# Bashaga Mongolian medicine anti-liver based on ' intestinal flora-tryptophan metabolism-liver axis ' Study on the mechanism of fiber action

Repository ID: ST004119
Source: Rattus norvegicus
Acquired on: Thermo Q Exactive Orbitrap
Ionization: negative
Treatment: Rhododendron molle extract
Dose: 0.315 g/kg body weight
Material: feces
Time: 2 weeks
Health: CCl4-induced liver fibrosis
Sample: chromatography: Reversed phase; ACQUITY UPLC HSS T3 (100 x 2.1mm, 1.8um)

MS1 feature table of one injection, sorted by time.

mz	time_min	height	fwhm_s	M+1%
391.2254	9.76	3.7e4	50	-
541.3518	9.76	3.7e4	13	-
350.0459	9.76	3.5e4	17	-
701.3743	9.79	2.5e5	9	43
356.2803	9.79	2.1e5	9	-
540.2936	9.79	1.6e5	9	-
463.3427	9.79	1.4e5	11	-
451.3539	9.79	1.4e5	11	-
532.3016	9.79	5.5e4	9	-
457.2963	9.79	5.2e4	11	-
718.3641	9.79	4.3e4	11	-
595.3843	9.83	3.0e5	9	35
459.3114	9.83	1.6e5	11	-
469.2569	9.83	1.4e5	41	26
129.9350	9.83	9.6e4	65	-
209.9182	9.83	8.8e4	80	-
417.3007	9.83	7.2e4	30	-
538.3227	9.87	4.6e5	9	-
671.3641	9.87	3.3e5	9	-
589.3024	9.87	3.2e5	9	32
173.9251	9.87	1.6e5	50	-
475.3267	9.87	1.4e5	9	-
477.3583	9.87	9.4e4	13	44
429.3327	9.87	8.3e4	9	-
441.3327	9.87	7.6e4	9	-
603.4944	9.87	5.5e4	22	-
523.3638	9.87	4.8e4	11	-
499.2675	9.87	4.7e4	13	-
503.3361	9.87	4.0e4	15	-
606.4448	9.87	3.3e4	35	-
413.3057	9.90	5.3e5	9	28
283.2276	9.90	4.0e5	11	24
498.3433	9.90	3.9e5	26	32
655.3375	9.90	3.7e5	9	-
471.3245	9.90	1.6e5	11	48
638.3474	9.90	1.3e5	9	-
481.3530	9.90	1.2e5	24	27
411.3475	9.90	1.0e5	39	37
368.2801	9.90	7.2e4	15	-
328.9035	9.90	6.7e4	54	-
